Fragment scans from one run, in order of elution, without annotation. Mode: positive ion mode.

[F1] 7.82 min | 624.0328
{"msms": [[477.989, 4.97], [540.006, 13.59], [558.016, 4.61], [622.029, 100.00]]}

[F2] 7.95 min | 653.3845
{"msms": [[269.008, 2.72], [279.989, 3.96], [337.265, 3.51], [351.249, 5.29], [354.031, 6.11], [372.039, 13.45], [375.253, 3.45], [596.390, 3.04], [650.452, 3.29], [653.383, 100.00]]}

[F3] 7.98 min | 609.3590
{"msms": [[161.132, 2.20], [165.131, 2.10], [214.086, 2.72], [295.217, 2.33], [307.233, 3.02], [345.163, 2.23], [551.353, 6.26], [552.353, 2.75], [606.420, 3.77], [609.358, 100.00]]}

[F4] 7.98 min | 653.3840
{"msms": [[279.990, 10.08], [319.220, 16.09], [337.274, 26.25], [351.247, 9.77], [354.023, 10.39], [358.234, 8.51], [372.039, 9.77], [375.252, 8.75], [595.375, 8.67], [653.385, 100.00]]}

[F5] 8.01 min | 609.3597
{"msms": [[109.098, 3.65], [115.965, 4.02], [261.224, 4.93], [308.192, 5.05], [339.216, 3.59], [358.235, 3.96], [428.418, 3.65], [551.352, 8.51], [607.427, 5.66], [609.359, 100.00]]}

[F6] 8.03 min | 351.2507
{"msms": [[107.053, 12.83], [119.082, 14.16], [129.074, 13.94], [151.113, 18.81], [165.127, 15.71], [230.139, 31.86], [247.930, 16.59], [303.083, 12.39], [349.271, 13.94], [351.249, 100.00]]}

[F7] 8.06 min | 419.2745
{"msms": [[119.084, 18.58], [137.057, 22.03], [163.072, 15.98], [321.211, 22.68], [335.188, 33.47], [339.219, 31.10], [357.232, 32.62], [359.255, 19.01], [371.214, 22.24], [419.275, 100.00]]}

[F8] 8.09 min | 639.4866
{"msms": [[207.100, 6.35], [321.210, 29.93], [339.221, 100.00], [340.224, 22.61], [341.205, 12.24], [357.232, 92.48], [358.234, 18.12], [375.242, 32.74], [376.247, 6.65], [639.486, 29.64]]}

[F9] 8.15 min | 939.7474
{"msms": [[339.219, 17.11], [357.230, 29.74], [358.232, 6.37], [375.240, 9.04], [639.483, 100.00], [640.486, 37.38], [641.487, 7.31]]}

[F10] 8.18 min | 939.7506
{"msms": [[339.220, 19.57], [357.231, 29.61], [358.233, 5.87], [375.241, 9.32], [639.485, 100.00], [640.489, 36.25], [641.490, 7.77]]}

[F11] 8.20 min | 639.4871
{"msms": [[321.211, 28.32], [323.257, 16.63], [337.272, 20.09], [338.272, 8.29], [339.221, 100.00], [340.226, 23.90], [357.232, 93.55], [358.235, 18.05], [375.243, 32.06], [639.487, 23.89]]}

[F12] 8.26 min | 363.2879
{"msms": [[121.099, 15.28], [294.315, 14.34], [305.231, 13.39], [321.208, 25.10], [324.254, 14.53], [339.220, 100.00], [341.252, 15.28], [357.235, 43.21], [358.234, 17.36], [363.287, 58.89]]}

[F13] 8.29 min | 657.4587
{"msms": [[185.010, 22.71], [271.085, 26.46], [299.114, 37.84], [321.239, 51.22], [337.178, 30.57], [339.183, 53.66], [355.190, 33.18], [357.190, 25.44], [359.255, 100.00], [373.190, 34.20]]}

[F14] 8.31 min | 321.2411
{"msms": [[113.057, 13.51], [121.100, 25.17], [139.113, 14.53], [147.007, 13.34], [149.129, 11.82], [191.180, 11.49], [247.244, 13.85], [252.109, 20.10], [283.155, 12.16], [321.238, 100.00]]}

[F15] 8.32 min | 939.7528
{"msms": [[337.205, 23.22], [339.220, 22.20], [343.221, 64.94], [355.215, 41.38], [357.231, 33.35], [373.227, 31.13], [637.470, 99.76], [638.473, 43.97], [639.484, 100.00], [640.488, 31.69]]}

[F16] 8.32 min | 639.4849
{"msms": [[321.210, 30.83], [337.205, 34.18], [339.220, 100.00], [340.223, 28.96], [343.222, 90.82], [355.215, 87.94], [357.231, 80.03], [373.226, 62.65], [375.240, 30.03], [637.472, 24.24]]}

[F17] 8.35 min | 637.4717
{"msms": [[321.213, 23.88], [337.205, 49.93], [339.220, 63.28], [355.215, 100.00], [356.220, 21.52], [357.230, 65.28], [373.226, 77.93], [374.228, 14.33], [375.241, 25.39], [637.472, 26.29]]}

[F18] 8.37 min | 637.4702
{"msms": [[321.211, 31.67], [337.205, 68.90], [339.221, 73.68], [355.217, 89.75], [356.218, 32.06], [357.230, 85.84], [373.227, 100.00], [374.230, 27.42], [375.241, 25.42], [637.467, 26.61]]}

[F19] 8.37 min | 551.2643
{"msms": [[435.220, 4.20], [451.256, 3.25], [463.218, 7.06], [481.257, 2.98], [508.245, 4.29], [509.255, 21.68], [510.255, 5.08], [523.273, 11.04], [524.266, 5.65], [551.265, 100.00]]}

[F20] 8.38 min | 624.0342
{"msms": [[477.989, 4.84], [540.006, 11.25], [622.030, 100.00]]}

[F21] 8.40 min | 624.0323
{"msms": [[321.239, 5.19], [477.988, 5.51], [540.005, 13.21], [622.028, 100.00]]}

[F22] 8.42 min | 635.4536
{"msms": [[321.240, 7.68], [337.204, 69.48], [338.211, 10.26], [355.214, 100.00], [356.217, 23.49], [357.216, 5.37], [373.224, 51.42], [374.229, 15.93], [635.450, 35.47]]}

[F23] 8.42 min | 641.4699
{"msms": [[343.221, 100.00], [344.225, 22.11], [361.232, 13.46], [621.464, 9.15], [622.467, 4.80]]}

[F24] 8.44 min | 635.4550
{"msms": [[321.240, 7.28], [337.209, 100.00], [338.211, 21.18], [339.216, 7.95], [355.216, 96.68], [356.219, 27.17], [357.221, 7.64], [373.224, 64.65], [374.229, 19.21], [635.451, 40.14]]}

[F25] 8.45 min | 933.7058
{"msms": [[337.205, 11.68], [355.216, 17.18], [373.226, 6.36], [635.456, 100.00], [636.458, 36.01], [637.460, 7.22]]}

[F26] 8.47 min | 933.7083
{"msms": [[337.206, 11.00], [355.216, 17.03], [373.227, 6.70], [635.457, 100.00], [636.460, 33.18], [637.463, 6.77]]}

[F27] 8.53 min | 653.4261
{"msms": [[215.058, 62.40], [217.053, 33.74], [271.084, 49.83], [355.177, 53.66], [355.214, 33.30], [371.186, 52.59], [373.187, 100.00], [375.182, 47.90], [391.197, 28.66], [653.427, 45.34]]}

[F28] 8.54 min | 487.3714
{"msms": [[95.083, 10.47], [141.125, 5.51], [321.281, 6.48], [337.205, 69.48], [338.208, 16.80], [355.214, 100.00], [356.219, 26.49], [373.225, 43.43], [374.227, 12.56], [485.358, 27.98]]}

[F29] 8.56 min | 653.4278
{"msms": [[215.057, 37.82], [271.084, 48.07], [337.205, 72.07], [355.179, 35.38], [355.216, 100.00], [358.263, 77.15], [371.186, 60.94], [373.187, 61.04], [373.226, 44.12], [375.183, 34.62]]}

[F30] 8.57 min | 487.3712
{"msms": [[98.972, 7.42], [137.128, 6.46], [253.252, 6.18], [337.204, 67.24], [338.210, 12.08], [355.216, 100.00], [356.218, 17.18], [357.229, 7.76], [373.226, 35.64], [485.362, 11.81]]}

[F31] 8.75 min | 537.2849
{"msms": [[355.219, 3.52], [422.245, 5.58], [437.270, 7.83], [494.257, 5.72], [509.289, 42.77], [510.294, 10.12], [511.299, 4.53], [522.266, 7.46], [523.268, 4.76], [537.286, 100.00]]}

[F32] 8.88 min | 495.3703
{"msms": [[155.012, 9.58], [229.218, 14.40], [231.035, 15.76], [267.163, 48.14], [268.167, 24.30], [285.172, 72.36], [286.174, 17.33], [303.185, 100.00], [304.188, 17.65], [321.196, 10.93]]}

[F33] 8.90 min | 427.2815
{"msms": [[127.050, 12.02], [151.074, 17.81], [173.053, 19.31], [211.097, 11.59], [247.100, 11.37], [249.188, 12.88], [267.166, 14.16], [278.213, 15.03], [325.268, 13.31], [427.282, 100.00]]}

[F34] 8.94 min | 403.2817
{"msms": [[115.967, 8.39], [116.971, 7.68], [151.076, 100.00], [152.080, 17.57], [177.090, 8.29], [191.106, 16.59], [192.107, 8.92], [285.173, 9.18], [373.962, 6.97], [403.280, 23.12]]}

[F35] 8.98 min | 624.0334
{"msms": [[477.989, 5.30], [540.006, 11.67], [622.030, 100.00]]}

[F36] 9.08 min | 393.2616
{"msms": [[148.046, 9.23], [149.025, 12.30], [159.116, 12.30], [243.215, 9.54], [276.287, 9.54], [303.181, 10.61], [329.976, 10.46], [333.243, 10.00], [340.243, 9.08], [393.260, 100.00]]}

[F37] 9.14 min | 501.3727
{"msms": [[187.074, 7.91], [202.056, 7.91], [204.952, 8.33], [210.979, 8.47], [211.175, 8.90], [241.192, 9.46], [267.111, 10.03], [329.687, 8.05], [433.271, 9.04], [501.375, 100.00]]}

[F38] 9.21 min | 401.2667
{"msms": [[95.084, 6.16], [117.958, 7.48], [167.158, 6.54], [293.181, 6.92], [311.189, 9.28], [320.975, 6.35], [329.200, 11.93], [331.963, 6.63], [341.248, 8.52], [401.265, 100.00]]}

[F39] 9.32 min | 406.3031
{"msms": [[99.082, 23.13], [121.059, 20.75], [157.105, 17.00], [177.093, 19.04], [281.179, 49.32], [299.193, 66.30], [300.191, 23.13], [317.198, 100.00], [321.200, 18.03], [406.302, 80.94]]}

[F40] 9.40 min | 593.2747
{"msms": [[459.220, 4.28], [460.223, 5.90], [461.226, 5.57], [461.237, 4.03], [505.219, 3.70], [515.244, 3.99], [533.254, 21.28], [534.255, 4.28], [591.251, 4.86], [593.275, 100.00]]}

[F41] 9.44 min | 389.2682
{"msms": [[120.084, 11.46], [133.033, 16.15], [149.020, 12.50], [150.090, 11.46], [153.008, 9.72], [167.092, 10.94], [169.071, 10.59], [172.991, 10.24], [181.000, 9.72], [389.267, 100.00]]}

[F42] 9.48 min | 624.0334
{"msms": [[477.989, 5.04], [540.004, 13.49], [558.016, 4.29], [622.029, 100.00]]}

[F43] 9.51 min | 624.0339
{"msms": [[477.990, 5.06], [540.006, 11.11], [558.016, 4.14], [622.030, 100.00]]}

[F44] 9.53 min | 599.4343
{"msms": [[303.218, 6.17], [319.195, 64.06], [320.199, 14.62], [321.228, 4.30], [337.205, 100.00], [338.209, 17.55], [339.206, 4.96], [355.217, 13.01], [356.222, 4.15]]}

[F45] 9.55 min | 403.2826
{"msms": [[145.104, 4.43], [180.120, 2.62], [281.121, 2.22], [319.196, 9.75], [337.207, 18.80], [338.206, 2.79], [343.260, 14.20], [366.083, 2.31], [401.262, 2.22], [403.281, 100.00]]}

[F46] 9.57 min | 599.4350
{"msms": [[303.218, 4.28], [319.195, 61.23], [320.201, 13.38], [337.206, 100.00], [338.208, 17.82], [355.215, 6.77]]}

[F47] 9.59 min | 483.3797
{"msms": [[119.085, 10.58], [190.129, 9.95], [201.977, 8.24], [242.139, 7.93], [269.168, 9.95], [337.202, 11.51], [342.217, 8.09], [453.368, 17.58], [481.362, 18.66], [483.381, 100.00]]}

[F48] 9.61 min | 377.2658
{"msms": [[113.057, 20.36], [170.991, 22.33], [185.010, 19.17], [189.005, 17.20], [197.010, 21.14], [199.016, 18.58], [225.036, 16.99], [267.098, 16.00], [295.275, 17.79], [377.267, 100.00]]}

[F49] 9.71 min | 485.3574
{"msms": [[105.071, 2.74], [187.039, 2.55], [189.172, 3.06], [326.266, 3.79], [369.245, 2.51], [403.270, 4.29], [482.388, 2.55], [483.380, 11.04], [483.549, 2.78], [485.358, 100.00]]}

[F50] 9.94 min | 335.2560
{"msms": [[103.074, 8.95], [109.102, 10.05], [112.990, 9.89], [174.991, 9.74], [213.068, 8.64], [295.197, 46.63], [313.205, 39.72], [314.214, 11.93], [331.214, 49.93], [335.254, 100.00]]}

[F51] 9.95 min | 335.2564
{"msms": [[95.084, 5.14], [152.993, 6.51], [178.111, 5.59], [247.210, 5.71], [295.194, 33.11], [296.189, 7.08], [313.205, 23.51], [314.203, 10.61], [331.216, 38.13], [335.256, 100.00]]}

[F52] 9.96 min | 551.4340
{"msms": [[119.085, 14.00], [257.248, 17.96], [285.238, 10.38], [295.194, 88.96], [296.203, 11.04], [313.208, 65.38], [331.215, 100.00], [332.222, 10.38], [419.182, 13.18], [485.359, 22.40]]}

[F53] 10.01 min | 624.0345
{"msms": [[477.989, 4.59], [540.007, 10.93], [622.031, 100.00]]}

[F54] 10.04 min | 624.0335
{"msms": [[477.991, 4.93], [540.007, 12.42], [622.030, 100.00]]}

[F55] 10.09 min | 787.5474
{"msms": [[166.097, 10.47], [244.974, 7.78], [258.155, 7.78], [362.210, 7.30], [374.935, 8.57], [395.255, 26.66], [396.266, 8.25], [548.353, 10.16], [594.350, 7.62], [787.547, 100.00]]}

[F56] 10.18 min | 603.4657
{"msms": [[321.212, 60.69], [322.214, 8.56], [339.222, 100.00], [340.225, 32.91], [341.226, 4.03], [357.232, 30.15], [358.236, 7.65]]}

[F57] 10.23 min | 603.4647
{"msms": [[321.210, 40.62], [322.213, 16.74], [339.221, 100.00], [340.224, 23.63], [341.225, 6.00], [357.233, 28.76], [358.234, 5.68]]}

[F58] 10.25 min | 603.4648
{"msms": [[321.211, 51.81], [322.214, 10.62], [339.221, 100.00], [340.225, 21.15], [357.232, 26.76], [358.235, 5.78]]}

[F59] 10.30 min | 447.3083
{"msms": [[123.081, 6.57], [141.131, 6.57], [164.938, 6.57], [165.086, 7.14], [274.048, 6.12], [325.200, 6.12], [339.222, 6.12], [387.286, 7.37], [403.166, 6.12], [447.306, 100.00]]}

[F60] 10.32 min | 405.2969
{"msms": [[99.985, 7.18], [110.073, 5.99], [194.124, 6.23], [321.025, 6.59], [321.211, 21.68], [339.221, 49.95], [340.228, 6.11], [345.176, 5.75], [357.229, 13.05], [405.295, 100.00]]}

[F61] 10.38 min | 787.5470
{"msms": [[149.094, 5.18], [184.075, 6.46], [280.277, 4.13], [349.195, 3.98], [413.264, 12.01], [418.335, 4.43], [469.181, 4.05], [481.357, 4.05], [489.333, 4.50], [787.544, 100.00]]}

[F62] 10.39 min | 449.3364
{"msms": [[110.066, 8.02], [152.076, 6.30], [191.066, 8.88], [217.131, 6.88], [339.222, 7.74], [340.246, 7.45], [378.333, 6.88], [441.127, 8.17], [447.306, 16.04], [449.337, 100.00]]}

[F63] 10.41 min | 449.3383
{"msms": [[111.115, 13.48], [152.057, 9.93], [157.104, 10.99], [207.215, 8.86], [298.104, 9.93], [321.208, 15.95], [339.219, 12.59], [340.224, 10.11], [399.336, 10.28], [449.337, 100.00]]}

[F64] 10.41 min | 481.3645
{"msms": [[164.029, 6.09], [315.324, 7.14], [330.993, 5.62], [339.220, 24.94], [345.243, 9.01], [365.158, 5.62], [439.312, 6.44], [459.195, 6.32], [479.315, 13.35], [481.364, 100.00]]}

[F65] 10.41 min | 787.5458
{"msms": [[184.074, 14.67], [294.091, 12.79], [327.228, 16.98], [413.263, 14.47], [414.277, 13.83], [481.362, 22.64], [482.367, 17.82], [525.506, 15.10], [688.334, 12.37], [787.547, 100.00]]}

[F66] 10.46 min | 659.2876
{"msms": [[339.225, 5.32], [354.198, 5.25], [356.295, 3.72], [378.908, 3.72], [391.186, 3.72], [435.271, 3.72], [469.114, 3.57], [469.860, 3.72], [562.023, 3.79], [659.288, 100.00]]}

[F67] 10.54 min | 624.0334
{"msms": [[477.988, 4.89], [540.004, 11.25], [558.015, 4.42], [622.029, 100.00]]}

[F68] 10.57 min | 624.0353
{"msms": [[477.989, 5.06], [540.007, 13.65], [558.017, 4.46], [622.031, 100.00]]}

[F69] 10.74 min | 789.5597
{"msms": [[187.106, 2.64], [247.166, 3.38], [282.949, 3.54], [357.281, 3.71], [358.280, 7.99], [397.282, 3.88], [398.326, 2.59], [415.282, 4.05], [416.274, 2.70], [789.563, 100.00]]}

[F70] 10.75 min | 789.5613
{"msms": [[304.269, 3.27], [339.288, 2.75], [357.280, 3.93], [358.280, 2.75], [359.280, 3.08], [397.277, 3.93], [415.283, 5.78], [649.384, 3.27], [779.532, 3.13], [789.563, 100.00]]}

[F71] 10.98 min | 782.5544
{"msms": [[215.176, 12.08], [229.155, 10.64], [321.252, 10.07], [322.268, 10.22], [339.268, 16.41], [340.267, 9.64], [464.279, 100.00], [465.285, 20.72], [466.284, 9.06], [515.851, 9.35]]}

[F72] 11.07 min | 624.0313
{"msms": [[477.989, 5.43], [540.005, 14.31], [558.016, 4.71], [622.028, 100.00]]}

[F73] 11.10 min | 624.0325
{"msms": [[477.988, 5.51], [540.006, 11.36], [622.030, 100.00]]}

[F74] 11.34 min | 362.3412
{"msms": [[97.101, 6.89], [105.069, 6.56], [119.082, 8.45], [125.094, 6.67], [159.116, 7.67], [179.145, 11.89], [264.140, 6.89], [289.254, 10.22], [360.369, 7.78], [362.340, 100.00]]}

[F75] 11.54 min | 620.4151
{"msms": [[289.943, 15.04], [331.953, 13.94], [393.970, 25.39], [413.976, 16.69], [455.986, 32.37], [475.992, 31.52], [477.989, 38.43], [540.006, 100.00], [541.009, 13.72], [558.015, 37.35]]}

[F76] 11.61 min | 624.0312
{"msms": [[477.989, 5.41], [540.005, 13.10], [558.016, 4.32], [622.030, 100.00]]}

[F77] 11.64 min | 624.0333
{"msms": [[393.971, 4.18], [477.990, 5.07], [540.005, 13.90], [622.029, 100.00]]}

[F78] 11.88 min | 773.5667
{"msms": [[184.073, 17.70], [191.003, 16.75], [221.156, 13.64], [311.259, 11.72], [360.294, 13.16], [415.279, 16.98], [488.290, 11.72], [596.385, 12.20], [737.519, 12.92], [773.567, 100.00]]}

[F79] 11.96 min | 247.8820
{"msms": [[107.057, 12.43], [107.084, 5.03], [107.965, 4.64], [116.948, 4.24], [124.086, 100.00], [125.089, 7.30], [148.085, 16.08], [161.110, 5.03], [165.112, 12.52], [189.113, 7.10]]}

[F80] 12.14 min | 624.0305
{"msms": [[475.991, 4.08], [477.986, 5.43], [540.001, 12.60], [558.014, 5.26], [622.026, 100.00]]}

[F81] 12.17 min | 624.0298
{"msms": [[477.987, 5.00], [540.004, 12.00], [622.027, 100.00]]}

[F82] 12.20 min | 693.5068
{"msms": [[121.102, 12.13], [211.103, 12.76], [351.230, 11.71], [356.272, 12.55], [414.299, 14.44], [690.474, 26.15], [690.979, 15.06], [691.467, 18.82], [691.974, 15.89], [693.506, 100.00]]}

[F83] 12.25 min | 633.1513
{"msms": [[149.046, 10.11], [223.090, 11.40], [226.881, 9.38], [244.184, 9.74], [268.006, 9.38], [301.064, 12.32], [356.079, 9.56], [357.065, 11.77], [373.101, 14.89], [633.148, 100.00]]}

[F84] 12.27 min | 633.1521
{"msms": [[184.888, 23.18], [223.066, 33.57], [225.048, 23.88], [262.935, 24.22], [305.973, 22.14], [416.973, 21.80], [445.166, 19.73], [506.341, 21.45], [629.711, 25.95], [633.150, 100.00]]}

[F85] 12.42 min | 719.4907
{"msms": [[236.170, 16.12], [267.189, 16.41], [317.252, 16.41], [556.753, 19.46], [575.505, 18.54], [594.353, 17.33], [669.818, 19.15], [712.709, 20.97], [716.460, 20.97], [719.487, 100.00]]}

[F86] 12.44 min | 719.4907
{"msms": [[340.302, 10.52], [345.237, 10.33], [622.055, 10.15], [659.778, 10.88], [671.418, 11.25], [697.482, 10.33], [717.146, 24.90], [717.482, 14.76], [717.795, 10.70], [719.491, 100.00]]}

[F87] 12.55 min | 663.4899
{"msms": [[128.044, 9.58], [175.133, 6.96], [299.270, 7.59], [421.264, 10.82], [422.267, 11.57], [576.459, 11.57], [578.492, 10.45], [645.478, 8.33], [660.677, 10.45], [663.490, 100.00]]}

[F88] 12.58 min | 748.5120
{"msms": [[149.138, 18.81], [313.281, 13.40], [325.218, 12.89], [363.194, 13.92], [364.895, 14.17], [387.932, 13.15], [438.282, 15.98], [489.353, 18.55], [547.351, 16.75], [748.513, 100.00]]}

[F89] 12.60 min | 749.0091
{"msms": [[115.075, 14.12], [134.106, 11.49], [183.064, 11.97], [337.238, 11.72], [395.253, 12.45], [558.050, 12.45], [676.433, 16.27], [711.971, 12.20], [746.821, 14.59], [749.013, 100.00]]}

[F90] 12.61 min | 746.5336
{"msms": [[157.120, 100.00], [188.112, 48.34], [243.214, 51.66], [314.187, 53.32], [344.229, 45.00], [361.220, 44.17], [574.078, 49.17], [677.857, 48.34], [741.738, 45.83], [744.858, 45.83]]}

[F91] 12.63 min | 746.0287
{"msms": [[157.104, 91.16], [157.121, 100.00], [170.965, 80.86], [308.952, 80.86], [360.214, 91.16], [555.200, 77.93], [605.540, 75.00], [620.887, 77.93], [727.476, 70.61], [741.830, 79.39]]}

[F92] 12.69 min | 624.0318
{"msms": [[477.988, 5.69], [540.005, 12.94], [558.015, 4.63], [622.029, 100.00]]}

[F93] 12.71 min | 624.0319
{"msms": [[477.988, 4.83], [540.004, 11.62], [558.014, 4.63], [622.028, 100.00]]}

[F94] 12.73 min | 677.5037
{"msms": [[132.099, 11.02], [348.249, 15.06], [369.811, 10.41], [435.282, 22.83], [508.511, 13.51], [590.473, 22.99], [591.480, 11.65], [615.489, 11.65], [659.486, 14.60], [677.505, 100.00]]}

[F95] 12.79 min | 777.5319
{"msms": [[117.088, 12.72], [206.144, 17.92], [235.159, 10.57], [369.004, 12.90], [371.244, 11.83], [459.293, 11.29], [564.709, 8.60], [703.401, 10.03], [746.995, 11.47], [777.532, 100.00]]}

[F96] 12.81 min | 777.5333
{"msms": [[157.123, 10.35], [177.123, 7.90], [235.163, 8.11], [339.273, 6.83], [429.277, 6.83], [487.367, 7.90], [628.917, 7.26], [766.044, 6.62], [774.550, 6.94], [777.529, 100.00]]}

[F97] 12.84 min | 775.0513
{"msms": [[175.127, 53.47], [177.120, 95.07], [184.071, 92.09], [243.183, 57.42], [255.167, 100.00], [547.651, 56.45], [593.393, 67.33], [740.119, 53.47], [764.233, 57.42], [772.504, 61.38]]}

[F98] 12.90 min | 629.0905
{"msms": [[186.135, 14.60], [233.173, 20.39], [246.162, 15.15], [281.050, 18.74], [297.081, 16.25], [331.202, 15.43], [505.358, 15.43], [573.430, 16.25], [599.902, 17.63], [629.090, 100.00]]}

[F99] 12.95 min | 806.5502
{"msms": [[117.091, 10.57], [157.122, 14.14], [206.140, 13.29], [216.177, 11.76], [284.821, 11.93], [429.292, 11.93], [626.068, 11.93], [762.548, 10.73], [804.203, 12.44], [806.557, 100.00]]}

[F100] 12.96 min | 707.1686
{"msms": [[99.079, 11.41], [223.063, 29.08], [284.814, 15.78], [300.060, 15.41], [301.057, 12.36], [355.066, 16.16], [355.206, 13.31], [357.071, 25.29], [361.026, 22.81], [707.172, 100.00]]}

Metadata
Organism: Homo sapiens
Instrument: maXis
Preparation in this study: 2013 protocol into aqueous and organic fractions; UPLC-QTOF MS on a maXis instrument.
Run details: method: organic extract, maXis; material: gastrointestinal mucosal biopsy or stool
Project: Human dataset
